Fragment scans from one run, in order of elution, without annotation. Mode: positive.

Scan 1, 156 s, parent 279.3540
137.0374: 14
149.1018: 13
161.0509: 29
163.1502: 12
174.8656: 13
176.0503: 25
176.9833: 22
177.9585: 18
179.1001: 13
186.0357: 27
187.0712: 52
202.0195: 35
205.1241: 46
208.0614: 100
220.0526: 14
234.9629: 17
239.7720: 14
253.0043: 14

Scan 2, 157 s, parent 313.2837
123.1467: 16
135.1323: 20
139.9637: 18
173.0891: 29
182.9946: 19
187.2026: 21
227.1640: 67
231.0208: 19
239.1115: 26
257.0876: 43
267.2432: 100
277.0467: 28
277.2559: 19
279.8655: 22
282.1464: 19
294.0431: 33
295.1862: 41
295.9830: 37

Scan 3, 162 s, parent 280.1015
159.0915: 17
161.0710: 17
163.0854: 11
164.0160: 9
176.0672: 18
177.0435: 37
178.0773: 17
179.0878: 18
186.1030: 13
187.0712: 53
188.0805: 11
202.0445: 39
205.0598: 46
208.0731: 100
220.0535: 15
248.0442: 22
249.0324: 12
261.9969: 13

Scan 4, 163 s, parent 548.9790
411.0033: 11
438.0377: 73
439.0270: 100
439.9934: 22
440.9474: 12
452.0977: 6
473.2249: 7
474.7488: 6
501.9716: 7
503.0167: 22
504.8820: 7
513.9696: 7
519.1667: 9
519.9646: 9
520.9563: 22
529.9072: 9
530.9911: 41
532.0589: 28

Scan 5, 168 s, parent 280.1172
159.0857: 26
161.0722: 26
163.0513: 24
174.0775: 14
176.1114: 13
177.0664: 36
178.0580: 13
179.1275: 21
186.0833: 16
187.0730: 77
202.0761: 58
204.0806: 13
205.0349: 68
206.1380: 12
208.0472: 100
220.0645: 20
248.0296: 19
249.0617: 16

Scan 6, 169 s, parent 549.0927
360.1782: 12
438.0271: 42
438.9815: 100
440.0079: 30
475.9733: 13
490.1047: 12
502.0430: 11
503.8999: 15
507.0347: 11
512.8900: 9
519.9877: 13
520.9213: 13
524.8622: 22
525.3230: 10
527.4756: 11
529.9383: 21
531.0046: 34
532.2698: 17

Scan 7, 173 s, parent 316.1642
102.1373: 100
123.1208: 16
124.9766: 7
204.9590: 6
227.1448: 8
256.2405: 6
258.1884: 6
270.0356: 7
285.9981: 11
286.9576: 20
287.9601: 9
293.9285: 17
294.2181: 9
296.8715: 10
297.0423: 7
297.2661: 12
299.2435: 6
313.2093: 9

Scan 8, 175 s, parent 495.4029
332.0787: 15
334.1208: 67
335.1006: 14
354.9639: 9
392.1070: 6
420.9195: 9
435.0652: 11
436.0523: 100
437.0577: 25
438.0714: 7
462.0279: 6
464.8607: 13
467.3718: 9
469.1451: 10
472.4556: 11
475.9639: 10
478.0362: 11
479.2661: 6

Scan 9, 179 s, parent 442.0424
406.0281: 11
412.9572: 4
423.9597: 100
424.9542: 26
425.9463: 6

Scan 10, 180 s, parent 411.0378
190.1084: 6
283.1019: 8
363.9825: 4
382.0511: 100
383.0417: 36
383.9810: 16
385.0161: 16

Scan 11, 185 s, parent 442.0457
284.3264: 8
290.8992: 12
309.9802: 21
310.2119: 14
328.2720: 8
368.6836: 11
394.9754: 10
395.7306: 12
405.9265: 10
411.3343: 11
413.0434: 30
414.0327: 16
415.0847: 12
419.4172: 13
422.9357: 19
423.9933: 100
424.9985: 19
425.2494: 13

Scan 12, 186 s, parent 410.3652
162.1184: 10
189.9959: 14
219.0284: 8
247.0635: 8
248.0368: 7
283.1806: 25
287.7424: 9
288.7207: 7
323.0917: 8
353.1466: 10
376.0398: 7
379.1790: 10
381.9957: 100
383.0249: 55
384.0561: 12
388.1650: 10
392.0785: 14
393.1499: 13

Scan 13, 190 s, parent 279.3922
159.0015: 26
161.0741: 30
176.0518: 39
177.0642: 76
178.0139: 27
179.0585: 65
187.0553: 49
190.9677: 28
202.1190: 54
205.0474: 37
208.0718: 100
218.9546: 21
219.9941: 25
230.0809: 26
234.9869: 31
247.9960: 25
253.0332: 22
260.8492: 26

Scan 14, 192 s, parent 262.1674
157.9702: 79
174.9780: 11
175.9181: 45
178.0161: 10
189.8477: 29
190.0659: 9
193.9539: 11
203.1384: 11
203.9063: 70
205.0031: 14
217.9084: 90
221.8472: 23
231.0015: 13
232.9334: 18
233.9381: 100
234.9889: 60
244.0011: 11
245.1734: 24

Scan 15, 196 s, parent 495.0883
332.1328: 14
334.1356: 37
420.9489: 12
434.1146: 5
435.0562: 17
436.0261: 100
437.0086: 21
438.0559: 8
463.2297: 5
464.0379: 8
466.0063: 8
466.9673: 4
477.2231: 5

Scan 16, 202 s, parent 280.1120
136.9004: 25
137.0978: 24
149.0257: 22
159.0370: 46
163.0414: 22
177.0874: 49
179.0559: 25
187.0348: 88
202.0124: 56
205.0382: 52
208.1226: 100
220.1028: 42
234.9204: 38
237.0545: 36
238.0672: 37
252.9858: 23
263.0945: 29
264.0281: 28

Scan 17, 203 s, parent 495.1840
332.0904: 19
334.1558: 100
335.1707: 16
420.9627: 25
431.9839: 24
433.9268: 10
436.0204: 79
437.0918: 10
449.9973: 15
462.9228: 14
466.1125: 11
467.8665: 12
472.0085: 11
475.9056: 13
476.0995: 12
476.7388: 11
477.0403: 16
478.1146: 13

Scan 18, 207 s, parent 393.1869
216.0820: 31
300.0860: 100
301.0588: 17
333.0829: 7
343.0490: 7
361.0650: 23
375.0643: 35
376.0838: 7

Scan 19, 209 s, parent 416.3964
168.0262: 36
230.0270: 38
271.0224: 100
311.8845: 44
338.1166: 57
355.0768: 48
356.0552: 72
356.9902: 53
369.9319: 66
386.1570: 63
386.7862: 46
389.1708: 57
396.8236: 57
397.2992: 42
398.0168: 78
399.0291: 100
399.9594: 44
406.9353: 38

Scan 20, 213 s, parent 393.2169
216.0148: 24
221.0865: 15
261.9795: 36
267.0888: 15
268.1031: 32
269.2143: 22
300.0500: 100
301.0979: 23
317.9075: 19
333.1134: 16
345.9605: 18
361.0861: 25
363.9689: 21
373.9657: 27
375.0976: 48
375.9963: 23
376.2349: 15
377.1160: 16

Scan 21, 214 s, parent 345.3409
169.0389: 10
313.0660: 100
314.0876: 25
327.1395: 11
328.0493: 10

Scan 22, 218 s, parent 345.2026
135.1104: 7
169.0350: 12
176.1156: 7
195.9904: 6
240.1469: 6
304.0477: 6
313.0765: 100
314.0736: 14
316.0045: 12
317.0478: 11
322.3656: 7
324.8180: 6
326.1830: 11
326.9301: 20
327.1195: 22
327.8797: 6
328.1381: 8
341.0372: 6

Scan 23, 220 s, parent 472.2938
233.9678: 35
261.9408: 100
281.9110: 19
308.1262: 17
310.1601: 35
425.1372: 17
425.8930: 17
426.1543: 21
427.0416: 29
444.1837: 64
444.6831: 18
444.9151: 53
445.2224: 49
446.0053: 21
447.9854: 26
450.3419: 22
454.0622: 22
456.2026: 18

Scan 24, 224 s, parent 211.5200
127.0419: 16
136.9589: 8
155.1935: 46
156.1166: 19
164.1141: 9
166.0538: 13
173.9592: 20
179.0528: 9
182.9056: 18
183.1629: 100
183.9592: 4
192.9532: 26
194.1080: 44

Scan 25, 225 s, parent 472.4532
233.9606: 25
261.9736: 79
281.9531: 29
310.1058: 72
311.1422: 32
426.1534: 31
430.1477: 33
444.1306: 100
444.8008: 30
445.0064: 34
445.2186: 45
445.7316: 31
446.1219: 27
448.4591: 47
452.7247: 26
454.2052: 29
455.2440: 56
456.1476: 26

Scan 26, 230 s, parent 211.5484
111.1066: 25
127.1146: 8
137.0844: 27
139.1017: 5
140.1465: 34
151.1122: 23
158.0524: 8
169.0528: 27
170.1781: 22
183.1192: 100
183.8951: 12
191.9274: 9
192.1805: 54
192.8930: 7
193.0933: 8
194.0862: 18
196.0523: 9

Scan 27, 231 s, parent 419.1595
165.0654: 10
233.1061: 6
274.1115: 14
276.1116: 4
290.9537: 5
292.0679: 8
373.7736: 4
374.0574: 6
376.0009: 5
401.1411: 100
402.1638: 20

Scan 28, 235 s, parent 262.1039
136.0735: 10
157.9298: 60
175.9317: 26
189.9550: 30
203.0595: 12
203.9045: 73
215.1839: 8
217.8956: 100
218.9579: 8
220.1732: 8
221.9135: 24
233.0366: 10
233.9758: 73
234.9355: 9
243.0047: 13
244.1631: 10
245.0174: 10
245.2580: 14

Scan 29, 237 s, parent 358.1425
111.1423: 100
112.0665: 22
128.0573: 27
153.0158: 34
192.9936: 23
237.7460: 18
238.0352: 16
258.0082: 26
267.0842: 14
294.1752: 15
313.0937: 22
322.0671: 15
327.0659: 37
328.9714: 21
330.1263: 18
339.1457: 73
341.1924: 54
341.4225: 14

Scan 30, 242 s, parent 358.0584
111.0998: 34
128.0806: 10
153.0521: 100
154.0770: 5
255.9698: 6
259.0504: 6
283.1711: 6
316.0856: 21
338.0397: 4
341.0810: 8

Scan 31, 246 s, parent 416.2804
177.0188: 5
205.0754: 7
270.9471: 7
310.1479: 5
356.1007: 23
370.0710: 4
371.1752: 50
381.1265: 5
387.9635: 5
397.1332: 12
398.1239: 9
399.1607: 100
400.1014: 13

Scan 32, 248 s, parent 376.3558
159.0246: 8
195.0992: 8
209.1440: 8
249.0376: 19
251.1215: 38
264.1155: 11
307.1285: 8
313.7093: 10
314.1476: 8
319.1927: 9
321.9619: 13
329.1445: 8
346.9111: 12
348.0248: 15
357.1342: 12
358.1040: 100
359.0476: 24
360.0086: 11

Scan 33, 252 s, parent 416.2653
205.0995: 15
245.9597: 7
310.1468: 7
356.0985: 45
357.1002: 14
368.9112: 8
371.2023: 47
372.1723: 12
377.3351: 7
377.8111: 7
387.0566: 15
387.9662: 8
388.8658: 8
397.1257: 16
397.9873: 10
398.1653: 9
399.1889: 100
400.1348: 17

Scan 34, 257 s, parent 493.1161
229.1484: 15
231.0482: 21
281.9911: 18
302.1539: 15
332.0976: 100
356.3809: 15
358.0642: 72
359.1186: 18
384.2516: 16
404.1241: 24
430.0085: 15
431.1598: 15
455.9793: 16
457.0785: 18
474.1111: 21
475.1234: 74
476.1065: 33
477.1166: 37

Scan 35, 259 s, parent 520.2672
329.0149: 9
393.0614: 9
398.1441: 9
447.0337: 12
456.0386: 11
473.1086: 8
473.9030: 12
475.9279: 9
483.0800: 18
484.9611: 22
486.0942: 11
498.9905: 11
500.9417: 33
501.1506: 17
502.0650: 21
503.1813: 100
504.0072: 21
506.2629: 10

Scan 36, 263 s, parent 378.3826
171.9752: 11
217.9670: 5
235.0804: 6
248.9749: 4
263.9966: 6
278.0148: 5
304.1023: 4
322.0545: 20
334.0988: 100
335.1107: 27
349.1049: 5
350.0907: 57
351.0407: 9
359.1087: 8
360.1511: 4
361.1828: 5

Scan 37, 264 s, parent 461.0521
293.0289: 4
316.0997: 10
334.0723: 16
415.2197: 16
416.1821: 5
419.1330: 5
425.0979: 7
433.1422: 13
442.1012: 6
443.1776: 100
444.1391: 18

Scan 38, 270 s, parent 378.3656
136.0282: 21
221.7584: 13
244.0659: 14
257.0928: 25
258.0178: 15
281.0722: 18
287.9386: 15
322.0645: 100
323.0618: 26
332.0739: 14
334.0724: 15
350.0502: 75
351.0800: 30
353.1917: 14
353.8750: 15
359.1680: 43
360.0666: 19
361.1105: 32

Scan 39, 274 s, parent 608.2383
476.2412: 18
503.3639: 10
519.9211: 12
538.5857: 12
546.1304: 13
549.0161: 12
562.1295: 15
563.8719: 11
565.1492: 10
571.1401: 11
573.0530: 14
576.1134: 16
589.0112: 21
589.2637: 12
590.0312: 27
591.1791: 100
592.2055: 38
600.3708: 12

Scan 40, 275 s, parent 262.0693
130.0335: 15
157.9408: 100
170.0356: 9
171.9829: 14
175.9559: 50
189.9450: 55
203.1655: 25
203.9293: 78
215.0826: 8
217.9135: 80
221.0077: 8
222.0813: 12
231.9570: 29
233.9390: 79
234.9334: 17
242.0087: 11
243.0151: 14
243.7983: 8

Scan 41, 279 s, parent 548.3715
177.0755: 5
205.0552: 17
221.1255: 9
249.0267: 11
309.1988: 9
337.0316: 5
415.2543: 6
454.2132: 6
459.2409: 5
473.1875: 5
485.1577: 5
503.2133: 86
504.2616: 22
513.1196: 10
529.3005: 5
529.9961: 5
531.1555: 100
532.1853: 22

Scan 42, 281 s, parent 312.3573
121.0672: 14
143.0403: 16
145.0857: 100
162.0570: 15
175.9639: 12
177.0386: 69
178.0895: 11
188.0599: 36
195.0871: 16
218.0851: 20
251.1107: 10
253.0868: 13
255.0391: 11
268.0800: 22
269.0383: 10
293.1017: 18
295.0731: 17
297.0533: 17

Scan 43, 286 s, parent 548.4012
249.0845: 34
263.0543: 53
265.0740: 40
402.0767: 61
420.9930: 32
470.2948: 29
487.1489: 61
503.0668: 59
503.2753: 43
513.1390: 41
520.0193: 31
529.0571: 45
529.9149: 33
530.2062: 29
530.9285: 41
531.1511: 100
531.8192: 31
532.2432: 60

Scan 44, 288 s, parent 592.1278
177.0995: 5
205.0751: 16
249.0599: 6
261.1035: 5
277.9949: 5
459.1685: 6
545.1969: 4
547.2378: 55
548.2145: 12
557.2018: 7
558.0812: 6
572.1233: 5
572.3405: 4
573.1048: 6
573.9706: 7
575.1965: 100
575.9270: 5
576.1674: 14

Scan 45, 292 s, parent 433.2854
166.9305: 9
171.9787: 13
184.8858: 11
195.1155: 39
196.0967: 7
202.8534: 11
223.0839: 100
224.1338: 15
230.0952: 50
247.9270: 13
251.0798: 55
252.1141: 11
397.0792: 18
404.0744: 15
414.0870: 14
415.0855: 54
416.1659: 19
417.0503: 11

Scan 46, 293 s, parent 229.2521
158.0831: 10
168.9906: 18
170.1729: 5
172.1774: 26
181.1453: 64
183.1407: 34
184.9910: 17
186.1779: 29
186.8965: 15
200.2093: 40
201.0529: 24
209.1099: 100
210.0242: 42
210.2151: 23
211.1390: 59
212.0838: 15
214.1786: 36

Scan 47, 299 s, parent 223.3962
145.1024: 4
147.0591: 13
173.0586: 9
177.1057: 9
179.1050: 25
181.0763: 5
191.0690: 13
195.0397: 4
205.0441: 100
206.1380: 6

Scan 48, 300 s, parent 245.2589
120.0766: 28
133.1464: 25
147.1789: 12
161.0520: 12
170.0831: 13
172.9215: 100
189.9591: 22
198.1924: 86
200.2395: 30
203.0830: 10
216.0532: 19
217.0709: 27
228.0958: 96
228.8650: 45

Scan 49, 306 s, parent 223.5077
119.1467: 5
145.1088: 6
147.0594: 7
165.1102: 8
173.0107: 14
177.0684: 12
178.0891: 5
179.0844: 24
181.1067: 7
191.0880: 14
195.0475: 7
205.0490: 100
206.0402: 6
207.0912: 14

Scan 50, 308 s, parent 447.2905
181.1117: 5
209.1539: 28
237.1421: 100
238.0883: 11
265.1214: 17
411.1607: 8
428.1275: 6
429.1519: 23
430.1383: 8

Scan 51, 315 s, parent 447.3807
230.1251: 15
237.1466: 85
265.1754: 25
295.0053: 18
297.0965: 20
351.0669: 17
385.1615: 38
390.0849: 14
401.0439: 21
403.0994: 23
409.0475: 17
411.1177: 23
418.0320: 30
428.2011: 54
429.1626: 100
429.3848: 15
430.2010: 50
431.1176: 32

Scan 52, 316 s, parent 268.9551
111.1367: 5
139.0876: 20
167.0862: 20
179.1215: 6
185.1013: 6
207.0584: 26
208.1141: 6
209.0513: 6
224.1575: 10
225.0650: 100
226.0749: 11
233.1179: 4
249.0856: 7
251.0743: 15

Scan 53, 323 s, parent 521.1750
358.0764: 11
359.0737: 5
376.1284: 5
443.1207: 6
461.1348: 6
475.1846: 6
503.1040: 100
504.1061: 21

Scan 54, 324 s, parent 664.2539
205.0294: 26
283.0905: 16
495.2850: 17
551.2561: 100
552.3187: 17
591.1665: 33
607.0516: 21
607.2889: 100
608.2732: 33
616.2973: 18
616.9720: 17
618.0424: 21
619.2294: 37
644.2074: 30
645.0323: 37
646.1436: 66
647.1385: 63
662.2889: 38

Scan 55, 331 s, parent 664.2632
495.2103: 20
551.2415: 35
552.3037: 28
553.2233: 13
566.8970: 9
591.1459: 11
599.9498: 9
605.1616: 12
607.3094: 100
608.3068: 34
609.0323: 13
609.3177: 9
644.0872: 9
645.1645: 23
645.9290: 21
646.1393: 17
647.1766: 29
650.1203: 14

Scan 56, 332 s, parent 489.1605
209.1265: 31
237.1221: 77
238.1391: 15
265.1326: 15
399.1042: 8
405.1917: 9
417.2059: 7
435.2208: 10
443.0577: 8
451.1465: 10
452.1559: 12
453.1444: 32
454.1866: 9
457.1768: 7
469.1911: 35
470.1903: 26
471.1572: 100
472.1976: 13

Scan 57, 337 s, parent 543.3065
252.9878: 7
338.0740: 18
398.1062: 100
399.1073: 19
400.0704: 4
483.1368: 12
506.1026: 4
524.0884: 4
526.1263: 6

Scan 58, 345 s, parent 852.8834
398.3002: 22
399.2961: 24
400.2905: 7
565.9905: 6
628.2718: 6
706.4121: 87
707.3668: 100
708.3541: 44
708.5980: 6
759.7096: 5
811.7212: 7
821.3362: 6
833.4279: 7
843.2120: 6

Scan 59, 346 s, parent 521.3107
358.0512: 5
370.1154: 5
394.1469: 5
469.1428: 6
475.2673: 5
475.9410: 10
477.0645: 6
477.7572: 4
485.0856: 9
486.1971: 4
487.2524: 6
492.1104: 6
502.2218: 16
502.7050: 8
503.1280: 100
504.1527: 45
505.0033: 6
505.2162: 8

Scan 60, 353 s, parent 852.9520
362.0489: 18
398.3310: 31
659.1275: 18
688.1134: 18
706.3488: 94
707.3778: 80
708.3547: 23
792.0778: 25
815.9664: 22
816.3591: 15
832.1215: 20
832.4376: 24
833.2859: 41
834.2349: 100
835.2234: 47
836.0365: 16
850.4537: 57
850.6338: 16

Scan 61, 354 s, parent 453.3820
281.1194: 10
282.1677: 8
295.0274: 9
297.1480: 8
331.0577: 7
349.1332: 9
392.2310: 14
393.1755: 9
407.2313: 11
408.9730: 7
417.1998: 31
418.2362: 8
419.2207: 17
425.3107: 8
434.1756: 31
435.2205: 100
436.1621: 28
437.1731: 35

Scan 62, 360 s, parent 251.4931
111.0971: 15
131.1235: 11
139.0858: 90
141.1025: 11
161.0357: 23
163.0669: 14
167.0452: 94
168.1025: 94
169.0891: 23
175.0980: 14
177.1588: 11
191.1016: 27
193.0534: 36
205.0751: 32
207.0987: 14
208.1087: 16
209.1094: 100
233.0800: 62

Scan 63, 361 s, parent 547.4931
232.9806: 6
359.9739: 27
361.9981: 5
420.0273: 100
420.9997: 22
422.0008: 46
460.1212: 7

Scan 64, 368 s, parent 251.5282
111.1140: 19
139.0917: 90
140.1225: 16
157.0448: 18
163.1201: 19
167.0191: 91
168.0638: 98
174.1168: 16
177.1445: 25
179.0645: 17
191.0797: 47
193.0499: 48
205.1711: 29
207.2028: 16
209.0978: 85
210.1674: 14
232.0824: 17
233.0877: 100

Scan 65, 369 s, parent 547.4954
232.9595: 6
292.9417: 7
294.9979: 4
360.0156: 28
361.9984: 11
420.0240: 100
421.0212: 21
421.9883: 45
460.0325: 11
528.1189: 4
529.1703: 4
531.1692: 5

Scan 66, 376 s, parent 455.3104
209.1272: 7
249.0631: 7
263.1308: 11
265.1196: 10
303.1990: 13
337.0710: 27
338.1140: 9
339.1584: 8
401.1344: 7
408.2301: 8
419.2144: 37
420.3141: 11
421.1932: 7
436.1885: 35
437.1976: 100
438.1998: 30
438.9572: 10
439.2079: 16

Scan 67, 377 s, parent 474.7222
265.1088: 8
283.1233: 10
327.1789: 9
341.2079: 8
367.1028: 12
385.1307: 8
397.2129: 7
415.1935: 7
419.1973: 17
421.1551: 10
437.2617: 34
438.2737: 10
439.2327: 32
440.2808: 7
455.2150: 100
456.2779: 30
457.2171: 71
458.2227: 9

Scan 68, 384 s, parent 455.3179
237.1331: 12
279.1296: 16
281.1885: 14
283.0862: 10
293.1438: 11
357.2360: 10
367.1184: 10
385.1637: 17
401.2272: 14
403.2260: 17
419.2143: 44
420.2050: 21
421.2434: 16
435.1776: 17
436.1696: 23
437.2148: 100
438.1541: 24
439.1882: 13

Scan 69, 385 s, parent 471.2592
251.1386: 11
279.1936: 13
297.1295: 11
331.1931: 10
345.1189: 10
371.1091: 9
405.2318: 9
417.2159: 20
423.2689: 10
433.2076: 15
434.2482: 9
435.2144: 48
436.1581: 16
451.2390: 44
452.2413: 20
453.1779: 100
454.2347: 32
455.1920: 19

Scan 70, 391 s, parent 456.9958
263.0972: 11
281.1307: 17
283.1958: 14
293.1462: 13
309.2235: 11
311.1714: 11
369.1521: 16
385.2119: 22
391.2039: 12
403.2295: 63
404.2010: 20
419.2201: 35
421.2511: 37
422.2141: 20
437.2152: 100
438.2130: 25
439.2193: 76
440.2163: 30

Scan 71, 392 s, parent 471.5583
279.1484: 14
297.1365: 28
313.0908: 13
367.1694: 12
383.0878: 16
399.2314: 11
407.2380: 15
417.2463: 15
419.2239: 12
434.2797: 12
435.1815: 53
436.2284: 18
437.2234: 21
452.0560: 17
452.2607: 25
453.1978: 100
454.1838: 39
455.2277: 72

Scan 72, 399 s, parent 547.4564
232.9480: 8
292.9415: 9
300.0157: 5
359.9944: 20
361.0260: 5
361.9807: 14
420.0218: 100
421.0122: 19
421.9960: 45
462.0797: 4
529.1182: 6
531.1249: 8

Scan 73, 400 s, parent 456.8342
299.1319: 4
403.2170: 4
419.2373: 9
421.1797: 8
437.1583: 100
438.1255: 34
439.1930: 22
440.2864: 4

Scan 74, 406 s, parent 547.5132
232.9375: 12
234.8992: 5
292.9747: 9
294.9463: 7
359.9944: 21
360.9725: 4
361.9731: 14
420.0086: 100
421.0095: 22
421.9950: 42
460.0532: 9
462.0310: 5
531.1983: 4

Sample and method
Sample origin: Fungi
Mass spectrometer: amaZon X
Preparation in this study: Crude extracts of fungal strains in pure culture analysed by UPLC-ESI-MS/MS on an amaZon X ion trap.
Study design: Crude extracts of many fungal strains isolated from plant root endosphere were profiled by UPLC-ESI-MS/MS for chemotaxonomy. Each run is a different strain in pure culture.
Setting: root endosphere isolate
Material: crude extract of pure fungal culture
Method: UPLC-ESI-MS/MS, amaZon X
Data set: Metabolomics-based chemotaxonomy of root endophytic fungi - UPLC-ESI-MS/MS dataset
